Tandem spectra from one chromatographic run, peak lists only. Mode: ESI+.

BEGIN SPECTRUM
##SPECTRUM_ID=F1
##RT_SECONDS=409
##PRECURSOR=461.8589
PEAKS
100.074(3)
100.111(100)
101.114(6)
114.090(7)
129.102(4)
142.086(7)
199.181(15)
200.183(2)
227.175(18)
228.178(2)
235.180(12)
236.184(2)
340.260(36)
341.263(8)
END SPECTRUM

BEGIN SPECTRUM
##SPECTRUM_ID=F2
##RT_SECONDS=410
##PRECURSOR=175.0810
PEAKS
96.935(11)
97.063(13)
97.993(13)
100.075(20)
101.003(72)
103.013(15)
104.048(58)
105.049(13)
107.047(11)
115.054(18)
116.014(17)
116.062(14)
117.055(41)
117.066(37)
117.084(17)
118.065(50)
119.064(10)
120.954(15)
120.990(32)
122.017(14)
123.101(16)
126.045(13)
128.059(100)
129.066(13)
130.066(62)
132.045(59)
132.899(10)
134.957(20)
134.981(13)
146.057(12)
149.023(10)
155.060(19)
157.067(17)
160.065(13)
173.050(11)
173.105(11)
END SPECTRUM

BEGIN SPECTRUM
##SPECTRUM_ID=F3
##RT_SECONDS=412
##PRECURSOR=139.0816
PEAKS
96.043(76)
98.098(39)
99.995(30)
110.060(100)
111.060(18)
119.034(36)
128.938(21)
END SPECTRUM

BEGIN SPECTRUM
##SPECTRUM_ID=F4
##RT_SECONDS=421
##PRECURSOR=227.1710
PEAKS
95.084(35)
97.969(16)
100.109(15)
100.930(32)
103.006(22)
107.084(18)
110.006(22)
111.092(15)
112.078(11)
114.092(61)
114.929(13)
115.090(12)
116.051(23)
117.934(12)
117.962(12)
119.084(11)
125.073(18)
128.106(58)
128.937(13)
129.075(17)
129.103(76)
130.062(13)
140.007(12)
144.044(100)
145.046(13)
167.060(16)
180.176(11)
181.097(16)
183.020(13)
191.082(22)
192.092(16)
192.138(11)
199.056(12)
202.077(29)
203.077(13)
209.123(14)
END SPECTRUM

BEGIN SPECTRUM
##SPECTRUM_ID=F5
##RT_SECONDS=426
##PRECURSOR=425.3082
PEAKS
95.084(3)
97.026(3)
101.106(5)
114.090(15)
115.088(3)
116.069(3)
118.063(3)
127.085(3)
129.102(34)
130.064(6)
130.108(3)
139.085(3)
142.049(5)
142.086(16)
166.088(2)
171.149(77)
172.152(5)
181.109(2)
185.165(4)
196.133(100)
197.136(10)
197.162(2)
199.144(38)
200.147(3)
213.159(7)
227.177(9)
252.169(2)
257.198(5)
275.209(3)
312.228(91)
313.234(11)
314.234(4)
326.247(3)
385.292(3)
404.284(4)
425.313(30)
END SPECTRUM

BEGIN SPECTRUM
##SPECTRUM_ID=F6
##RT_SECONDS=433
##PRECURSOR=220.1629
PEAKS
95.082(9)
100.075(13)
105.069(100)
112.075(15)
114.090(70)
115.054(11)
115.090(12)
118.039(9)
120.078(9)
122.095(31)
123.094(9)
126.129(10)
127.133(16)
131.115(8)
134.955(15)
144.027(12)
150.129(85)
152.142(9)
152.992(9)
154.122(16)
161.036(9)
163.047(12)
169.140(11)
169.956(9)
178.118(15)
182.116(29)
185.165(43)
186.170(13)
188.047(12)
190.123(8)
191.083(89)
192.092(54)
195.154(12)
203.083(11)
206.079(12)
213.157(21)
END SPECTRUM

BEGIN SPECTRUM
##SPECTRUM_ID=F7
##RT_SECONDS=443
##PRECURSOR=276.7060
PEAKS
95.085(3)
100.110(4)
105.032(4)
105.069(25)
111.090(4)
114.091(23)
115.053(9)
129.070(4)
129.102(32)
142.041(4)
142.085(12)
150.129(3)
150.999(3)
155.061(3)
165.069(5)
179.084(3)
182.118(4)
184.204(3)
185.164(14)
189.069(3)
190.077(10)
191.086(64)
192.093(100)
195.149(4)
196.133(6)
197.129(7)
202.077(19)
203.086(41)
204.093(12)
205.100(9)
213.159(8)
219.081(9)
220.088(92)
235.112(9)
240.172(4)
257.200(3)
END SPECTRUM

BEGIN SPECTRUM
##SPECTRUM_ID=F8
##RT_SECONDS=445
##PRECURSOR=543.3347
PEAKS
112.111(5)
114.090(4)
116.070(3)
126.127(3)
128.107(7)
129.103(3)
142.085(6)
155.117(12)
171.149(32)
172.097(5)
185.164(2)
196.133(12)
199.145(18)
211.146(2)
213.159(3)
225.160(10)
227.141(3)
227.175(22)
228.179(3)
235.181(4)
245.186(18)
246.190(3)
253.154(5)
255.135(3)
255.171(14)
271.165(27)
272.168(4)
299.161(19)
300.163(4)
312.228(100)
313.231(13)
406.699(3)
412.243(7)
413.250(2)
425.312(29)
426.316(8)
END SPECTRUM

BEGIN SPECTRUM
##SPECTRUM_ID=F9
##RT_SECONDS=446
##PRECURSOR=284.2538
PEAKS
95.085(7)
103.053(4)
105.069(49)
109.100(6)
114.091(100)
115.055(7)
115.093(9)
120.079(4)
122.096(4)
129.101(28)
131.085(3)
132.102(3)
142.041(5)
142.086(16)
150.130(7)
165.070(3)
167.060(14)
168.137(3)
185.165(13)
189.069(4)
190.078(9)
191.086(49)
192.094(68)
193.097(17)
196.133(9)
199.183(4)
202.078(13)
203.084(22)
204.093(11)
205.100(9)
205.135(4)
213.160(6)
219.084(6)
220.088(71)
221.091(20)
235.112(7)
END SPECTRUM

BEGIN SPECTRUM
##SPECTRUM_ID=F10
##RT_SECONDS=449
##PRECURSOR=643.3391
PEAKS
114.089(3)
130.064(2)
142.085(6)
159.091(3)
171.149(19)
185.165(3)
196.133(4)
199.144(31)
200.146(3)
213.160(16)
235.180(4)
298.213(13)
299.218(3)
312.228(100)
313.232(13)
326.243(16)
327.247(4)
411.297(24)
412.298(5)
413.182(5)
425.313(4)
512.251(3)
524.379(18)
525.383(3)
END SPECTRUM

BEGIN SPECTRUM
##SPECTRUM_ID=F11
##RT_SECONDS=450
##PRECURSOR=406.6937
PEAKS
129.101(2)
130.064(8)
144.065(1)
155.070(1)
249.097(2)
258.103(1)
262.103(1)
271.109(1)
275.135(1)
276.709(1)
284.117(3)
293.126(2)
313.154(1)
314.145(1)
318.149(1)
327.152(7)
327.653(3)
328.144(5)
336.157(2)
341.150(5)
341.652(2)
349.664(1)
350.155(32)
350.655(9)
351.161(3)
353.667(1)
375.679(5)
376.178(1)
381.086(1)
383.689(1)
384.683(10)
385.185(4)
397.693(7)
398.194(5)
398.695(2)
406.697(100)
END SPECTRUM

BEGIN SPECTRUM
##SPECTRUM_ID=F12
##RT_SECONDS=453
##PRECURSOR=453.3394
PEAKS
100.111(100)
101.114(8)
114.090(8)
128.105(2)
129.102(8)
130.085(3)
142.086(10)
147.112(3)
166.087(2)
181.110(3)
185.165(12)
196.133(54)
197.137(6)
199.181(20)
210.149(35)
211.154(5)
213.160(10)
227.175(21)
241.191(2)
282.243(2)
340.260(68)
341.264(14)
342.267(2)
453.342(34)
END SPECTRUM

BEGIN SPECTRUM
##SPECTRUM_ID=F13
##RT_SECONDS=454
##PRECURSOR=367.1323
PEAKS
95.086(4)
97.100(2)
100.111(15)
109.030(3)
114.092(5)
115.086(4)
118.063(6)
129.101(20)
130.065(6)
130.086(3)
143.080(2)
157.075(6)
157.138(2)
158.058(4)
175.087(3)
185.166(2)
195.063(54)
195.150(3)
196.073(3)
196.131(2)
209.130(2)
212.178(3)
213.160(7)
227.175(3)
257.197(4)
258.201(2)
260.126(2)
281.100(100)
281.135(3)
282.102(10)
283.105(3)
284.860(2)
326.249(3)
337.299(2)
340.264(4)
367.136(88)
END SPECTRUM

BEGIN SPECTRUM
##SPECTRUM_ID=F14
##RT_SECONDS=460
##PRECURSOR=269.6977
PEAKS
95.047(25)
95.085(23)
97.062(20)
97.969(15)
110.101(18)
114.090(25)
115.084(29)
122.105(16)
125.019(17)
129.073(21)
129.102(79)
130.084(25)
134.919(16)
136.973(35)
139.085(82)
140.089(19)
142.086(31)
143.121(34)
150.133(16)
150.955(16)
152.013(20)
178.098(15)
182.192(18)
185.165(55)
194.991(35)
195.093(28)
196.075(42)
199.161(32)
213.159(100)
220.088(26)
223.087(71)
223.142(17)
228.227(14)
241.097(77)
251.081(34)
257.196(27)
END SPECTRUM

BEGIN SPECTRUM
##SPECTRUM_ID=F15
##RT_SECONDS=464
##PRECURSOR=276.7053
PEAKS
95.084(4)
105.068(4)
115.087(3)
129.102(9)
144.084(2)
150.129(4)
160.075(2)
185.165(3)
191.086(6)
192.093(34)
193.099(2)
194.991(2)
197.128(5)
203.086(13)
204.094(4)
205.101(15)
219.079(4)
220.089(100)
221.092(3)
231.081(5)
235.112(17)
257.197(2)
263.106(4)
274.149(2)
END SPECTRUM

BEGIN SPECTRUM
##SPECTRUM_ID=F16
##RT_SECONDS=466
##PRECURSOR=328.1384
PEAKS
103.053(2)
105.069(62)
106.072(4)
114.090(100)
115.094(5)
122.096(10)
129.100(2)
142.086(26)
143.089(3)
143.121(22)
166.087(3)
171.149(40)
172.152(3)
185.165(34)
186.167(3)
196.133(32)
197.136(4)
199.144(18)
200.148(3)
213.160(11)
235.181(7)
255.170(3)
298.250(2)
312.228(43)
313.230(7)
326.244(3)
END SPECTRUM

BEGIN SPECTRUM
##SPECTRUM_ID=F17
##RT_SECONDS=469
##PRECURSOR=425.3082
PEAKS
95.084(18)
100.074(12)
100.111(12)
107.085(14)
114.090(21)
129.101(34)
130.064(37)
130.086(13)
132.079(14)
137.106(14)
142.088(15)
158.081(12)
171.148(61)
172.153(13)
184.134(11)
193.133(13)
195.151(13)
196.133(100)
197.136(12)
199.145(35)
213.160(26)
218.123(10)
221.165(12)
227.174(18)
237.113(17)
252.150(10)
302.216(10)
309.230(10)
312.228(71)
313.230(38)
326.245(27)
335.880(12)
367.271(21)
409.290(22)
410.287(12)
425.311(34)
END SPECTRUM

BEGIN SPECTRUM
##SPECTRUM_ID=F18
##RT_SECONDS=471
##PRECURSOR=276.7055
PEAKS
100.074(6)
114.090(49)
115.086(4)
129.102(9)
131.118(3)
142.040(4)
142.086(13)
150.129(100)
151.086(2)
154.124(6)
164.126(3)
182.118(13)
185.165(67)
186.168(6)
190.079(5)
191.085(5)
192.094(24)
196.133(37)
197.130(3)
199.182(3)
202.080(2)
203.085(9)
204.094(3)
205.100(14)
206.170(6)
213.160(37)
214.162(3)
219.080(6)
220.089(86)
220.166(9)
221.094(2)
227.178(2)
231.079(3)
235.112(14)
236.117(2)
257.196(4)
END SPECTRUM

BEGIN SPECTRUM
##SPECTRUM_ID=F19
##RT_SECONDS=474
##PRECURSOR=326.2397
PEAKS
95.084(4)
97.100(3)
100.075(55)
101.079(6)
105.068(3)
114.091(42)
116.104(6)
116.969(4)
121.100(3)
125.027(4)
129.102(3)
130.085(2)
137.024(2)
142.085(12)
143.117(2)
144.042(4)
152.944(8)
154.159(4)
156.940(2)
158.958(3)
171.151(5)
182.129(3)
185.165(100)
186.167(7)
193.098(3)
196.133(4)
208.100(2)
213.160(31)
214.163(9)
215.176(5)
220.088(4)
255.108(2)
257.200(3)
267.181(3)
312.229(5)
326.243(5)
END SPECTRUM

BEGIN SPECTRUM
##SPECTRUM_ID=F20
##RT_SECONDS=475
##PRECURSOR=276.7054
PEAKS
95.084(3)
114.090(51)
115.054(4)
115.091(4)
129.101(12)
130.088(2)
131.048(3)
131.115(3)
142.040(4)
142.085(17)
147.113(4)
150.129(88)
154.120(6)
164.127(5)
166.087(3)
166.995(2)
169.145(4)
182.118(8)
185.165(39)
186.169(7)
190.078(4)
191.085(8)
192.095(32)
196.133(30)
197.131(5)
203.085(14)
204.093(7)
205.102(16)
206.169(2)
213.159(47)
220.088(100)
220.167(8)
231.080(3)
235.112(12)
258.181(6)
263.107(4)
END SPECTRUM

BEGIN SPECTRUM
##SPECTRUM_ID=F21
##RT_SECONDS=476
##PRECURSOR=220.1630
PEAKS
95.085(12)
105.068(66)
107.049(21)
113.961(21)
114.091(24)
115.054(25)
116.107(12)
119.048(12)
122.098(9)
128.050(14)
134.957(11)
134.978(18)
136.044(11)
137.030(21)
139.085(9)
141.018(12)
142.066(12)
143.047(18)
148.109(10)
150.129(17)
152.020(13)
154.028(14)
163.146(11)
166.997(10)
177.122(9)
178.118(14)
185.162(24)
186.164(11)
191.085(100)
192.094(87)
193.098(30)
202.080(15)
204.090(10)
207.032(12)
216.114(10)
217.118(9)
END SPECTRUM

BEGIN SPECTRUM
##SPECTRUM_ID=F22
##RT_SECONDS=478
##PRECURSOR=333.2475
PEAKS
105.069(9)
114.091(11)
122.096(5)
142.086(6)
150.129(31)
164.127(4)
185.165(20)
196.133(27)
197.137(3)
206.170(2)
213.160(25)
214.164(2)
220.168(66)
227.176(2)
235.180(25)
236.184(3)
276.710(18)
277.211(6)
326.244(100)
327.247(13)
END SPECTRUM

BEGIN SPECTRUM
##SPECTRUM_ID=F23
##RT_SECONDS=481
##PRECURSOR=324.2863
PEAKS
95.083(31)
100.074(42)
100.110(36)
103.053(17)
109.104(16)
114.091(39)
116.967(14)
118.982(11)
126.094(18)
129.101(86)
130.087(28)
130.106(11)
131.006(11)
134.980(12)
143.040(16)
143.117(12)
145.094(11)
152.946(47)
160.945(17)
169.104(11)
170.960(19)
181.044(11)
185.167(77)
185.199(13)
186.166(41)
190.980(11)
213.159(21)
224.139(12)
227.100(12)
245.079(100)
245.128(22)
246.089(12)
249.088(15)
249.127(12)
254.136(18)
289.118(13)
END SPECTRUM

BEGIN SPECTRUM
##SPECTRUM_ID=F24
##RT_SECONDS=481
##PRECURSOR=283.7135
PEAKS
191.086(18)
192.093(23)
193.097(4)
202.078(8)
203.085(7)
204.092(4)
205.101(4)
210.222(2)
220.089(26)
221.092(6)
228.232(100)
235.111(2)
END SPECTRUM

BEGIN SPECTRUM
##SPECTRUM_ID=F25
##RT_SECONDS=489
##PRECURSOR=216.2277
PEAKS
98.973(8)
102.931(9)
105.068(29)
106.075(8)
108.079(10)
111.044(8)
112.108(15)
114.970(14)
115.054(51)
122.096(9)
127.087(17)
130.026(8)
130.052(13)
134.956(13)
136.926(9)
143.050(11)
145.064(10)
146.101(10)
152.062(8)
154.072(12)
155.058(11)
156.067(13)
163.047(13)
170.097(9)
178.076(39)
180.060(15)
186.148(9)
189.072(9)
190.080(21)
191.086(100)
192.090(35)
193.098(10)
195.992(10)
198.218(10)
202.079(10)
203.083(8)
END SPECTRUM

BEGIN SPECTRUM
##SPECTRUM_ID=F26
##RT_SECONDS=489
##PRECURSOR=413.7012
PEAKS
95.083(5)
100.111(5)
112.086(5)
114.092(6)
117.055(4)
124.040(5)
126.052(10)
129.102(8)
130.064(100)
131.068(9)
136.121(4)
142.084(6)
143.082(8)
144.081(12)
147.114(4)
151.088(5)
156.102(6)
163.094(4)
171.043(7)
185.162(8)
196.132(9)
213.158(9)
214.165(4)
220.169(4)
222.084(4)
238.073(6)
259.140(4)
289.141(7)
297.123(4)
315.140(4)
326.135(4)
326.247(6)
332.675(4)
335.131(4)
360.769(4)
408.266(5)
END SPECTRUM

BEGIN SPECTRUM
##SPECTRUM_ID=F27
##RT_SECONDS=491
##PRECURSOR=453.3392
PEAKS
95.085(4)
100.111(100)
101.114(8)
114.091(10)
128.105(3)
129.103(7)
130.065(5)
142.085(10)
144.106(2)
156.101(5)
181.109(5)
185.164(24)
186.167(3)
196.133(80)
197.137(12)
199.182(22)
200.183(4)
210.149(84)
211.154(9)
213.161(28)
214.164(3)
227.175(35)
228.176(4)
229.177(2)
241.191(6)
326.244(49)
327.247(8)
328.250(4)
340.259(85)
340.313(3)
341.264(18)
405.325(2)
431.960(3)
453.345(68)
END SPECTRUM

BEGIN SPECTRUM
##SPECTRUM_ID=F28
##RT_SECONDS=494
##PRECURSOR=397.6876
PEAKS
100.112(34)
114.093(13)
122.094(14)
123.100(11)
129.101(22)
130.065(12)
139.085(13)
144.065(12)
185.164(21)
186.169(13)
196.135(30)
199.179(14)
210.149(46)
213.160(37)
221.165(20)
227.176(44)
235.180(15)
249.091(25)
257.163(20)
280.694(26)
283.718(25)
284.217(19)
294.712(13)
312.232(11)
326.242(45)
327.250(19)
333.250(11)
333.755(12)
337.233(24)
340.260(100)
355.253(51)
355.754(25)
363.237(36)
390.807(11)
394.257(26)
397.691(54)
END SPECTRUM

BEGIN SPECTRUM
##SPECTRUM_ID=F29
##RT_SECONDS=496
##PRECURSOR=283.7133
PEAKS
100.111(35)
104.048(3)
114.091(10)
115.054(4)
117.069(9)
118.064(3)
142.085(4)
146.058(5)
150.130(11)
157.137(3)
174.055(11)
185.166(7)
189.079(19)
190.081(5)
191.086(7)
192.093(31)
193.098(8)
199.182(3)
202.077(5)
203.086(20)
204.092(6)
205.101(17)
206.105(5)
213.158(6)
220.089(100)
221.092(17)
221.114(5)
227.175(3)
230.097(4)
231.081(7)
235.111(15)
248.107(39)
249.111(9)
263.107(4)
280.133(10)
281.136(6)
END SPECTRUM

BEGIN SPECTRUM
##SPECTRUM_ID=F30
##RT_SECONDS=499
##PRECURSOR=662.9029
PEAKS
129.101(28)
187.107(41)
196.133(13)
200.127(12)
213.161(16)
239.141(13)
253.150(11)
256.167(19)
257.150(11)
258.145(15)
312.229(31)
326.244(43)
328.224(19)
329.182(100)
329.221(12)
330.182(21)
342.242(15)
356.219(89)
357.220(15)
370.234(37)
390.202(15)
418.194(13)
425.309(21)
439.325(16)
442.267(47)
455.287(68)
456.292(15)
469.299(46)
470.302(14)
555.350(11)
563.350(14)
568.369(17)
582.384(11)
654.406(11)
656.391(24)
657.403(11)
END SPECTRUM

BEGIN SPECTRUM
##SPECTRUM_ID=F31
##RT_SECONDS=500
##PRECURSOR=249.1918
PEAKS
98.059(9)
100.111(100)
104.052(8)
105.069(35)
112.029(7)
116.058(7)
117.010(8)
120.079(33)
123.004(7)
126.976(7)
128.048(8)
129.056(10)
130.064(8)
132.098(9)
134.952(9)
134.976(9)
140.011(9)
141.025(15)
144.039(10)
153.893(9)
154.072(18)
154.985(11)
155.078(15)
169.922(11)
170.915(9)
170.985(8)
172.037(10)
174.130(8)
179.105(12)
181.071(15)
188.034(10)
189.023(9)
192.094(12)
193.157(9)
217.986(8)
233.225(10)
END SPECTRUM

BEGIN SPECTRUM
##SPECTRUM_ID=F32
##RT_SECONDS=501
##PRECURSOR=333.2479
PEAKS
100.071(6)
100.111(22)
105.070(15)
114.089(25)
130.085(10)
136.100(7)
142.087(28)
147.114(7)
150.129(14)
164.130(7)
165.134(5)
166.086(4)
171.113(6)
171.151(11)
175.033(7)
180.110(5)
185.164(22)
196.134(18)
197.976(17)
199.143(10)
213.161(35)
220.168(73)
227.173(12)
235.178(5)
255.173(5)
260.199(5)
276.711(17)
293.783(6)
295.227(5)
296.210(6)
296.260(5)
315.168(5)
326.243(100)
326.308(7)
327.249(18)
331.209(10)
END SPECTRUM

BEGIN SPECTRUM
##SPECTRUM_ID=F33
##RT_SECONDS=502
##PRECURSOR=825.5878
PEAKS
114.091(2)
142.086(6)
185.165(6)
196.133(17)
213.160(12)
214.163(2)
227.175(4)
312.230(2)
326.244(100)
327.247(19)
340.259(2)
439.328(54)
440.331(9)
441.335(2)
552.411(21)
553.414(7)
554.416(3)
665.495(8)
666.497(3)
END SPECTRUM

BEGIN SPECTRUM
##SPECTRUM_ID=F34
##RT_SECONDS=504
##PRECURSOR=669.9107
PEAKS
142.087(2)
159.091(2)
185.166(2)
187.107(7)
196.133(4)
213.161(7)
227.175(4)
253.154(6)
258.148(3)
267.170(4)
271.165(6)
312.229(8)
326.244(100)
327.248(13)
329.182(9)
340.259(2)
342.238(4)
356.224(2)
370.233(9)
371.236(3)
439.328(55)
440.331(8)
469.302(9)
483.320(3)
552.412(15)
553.413(5)
669.916(2)
END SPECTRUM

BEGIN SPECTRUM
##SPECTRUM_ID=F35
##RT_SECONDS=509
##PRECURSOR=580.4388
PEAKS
100.111(98)
101.114(14)
128.111(10)
129.102(53)
139.114(9)
156.103(10)
185.165(30)
193.101(15)
196.133(34)
197.138(10)
199.179(25)
210.148(100)
211.153(22)
213.161(32)
224.166(29)
227.177(26)
230.247(13)
243.182(20)
244.184(12)
287.136(14)
309.223(15)
326.249(22)
327.241(10)
340.259(96)
341.262(39)
342.268(14)
342.846(12)
354.280(29)
356.220(13)
388.724(12)
402.295(10)
453.343(30)
454.347(12)
467.355(25)
557.215(11)
580.444(63)
END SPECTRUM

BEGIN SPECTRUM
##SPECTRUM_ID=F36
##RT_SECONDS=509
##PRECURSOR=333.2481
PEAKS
114.091(34)
115.094(5)
142.086(38)
150.129(34)
164.129(6)
185.164(18)
186.169(2)
196.133(37)
197.137(2)
206.170(4)
213.160(25)
214.164(3)
220.129(2)
220.168(100)
221.170(5)
227.176(6)
235.181(3)
255.172(4)
276.711(40)
277.212(14)
326.244(97)
327.247(16)
328.248(3)
END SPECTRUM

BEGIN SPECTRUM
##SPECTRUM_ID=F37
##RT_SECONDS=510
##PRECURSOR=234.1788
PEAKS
97.100(25)
98.103(3)
105.069(9)
111.116(4)
129.102(2)
202.080(3)
212.238(100)
213.241(25)
END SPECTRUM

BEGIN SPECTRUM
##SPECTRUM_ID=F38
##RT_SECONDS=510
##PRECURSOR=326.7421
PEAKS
95.084(20)
98.067(15)
98.982(45)
100.076(31)
107.083(12)
114.090(24)
118.062(14)
126.980(12)
129.103(100)
130.084(29)
134.980(28)
139.085(13)
142.085(20)
146.049(14)
165.068(14)
178.100(22)
182.117(17)
185.165(56)
186.096(15)
195.166(17)
195.182(15)
196.132(17)
206.169(17)
211.130(28)
211.146(19)
212.050(16)
213.161(31)
214.162(18)
239.058(18)
247.218(17)
254.148(17)
258.181(41)
259.179(15)
275.209(56)
309.801(13)
324.213(47)
END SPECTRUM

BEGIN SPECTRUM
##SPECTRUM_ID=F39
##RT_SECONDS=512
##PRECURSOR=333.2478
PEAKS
100.110(3)
114.091(33)
115.090(2)
142.086(30)
143.089(2)
150.129(34)
164.128(7)
185.165(19)
186.167(3)
196.133(38)
197.138(5)
206.170(3)
213.160(33)
214.165(4)
220.137(2)
220.168(100)
221.169(6)
227.173(4)
255.169(4)
260.196(2)
276.710(52)
277.211(17)
326.243(93)
327.246(20)
328.246(4)
333.251(3)
END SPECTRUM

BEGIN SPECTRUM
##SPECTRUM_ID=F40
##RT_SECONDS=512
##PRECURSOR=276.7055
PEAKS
109.101(2)
114.089(4)
115.052(4)
115.084(2)
129.101(3)
131.048(3)
142.041(3)
150.129(5)
178.079(3)
185.163(4)
190.076(4)
191.088(6)
192.094(31)
193.099(3)
196.134(2)
197.129(5)
202.078(6)
203.086(16)
204.092(3)
205.101(25)
213.160(3)
218.192(2)
219.080(2)
220.088(100)
221.098(3)
231.081(6)
235.111(20)
263.107(2)
273.129(3)
END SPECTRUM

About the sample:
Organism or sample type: Photorhabdus or Xenorhabdus
Acquired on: impact
Preparation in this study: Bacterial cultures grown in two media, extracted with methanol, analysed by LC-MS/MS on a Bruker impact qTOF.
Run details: material: bacterial culture extract; method: Bruker impact qTOF LC-MS/MS; extract: methanol
Data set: PhotoXeno Thai screen
Tags: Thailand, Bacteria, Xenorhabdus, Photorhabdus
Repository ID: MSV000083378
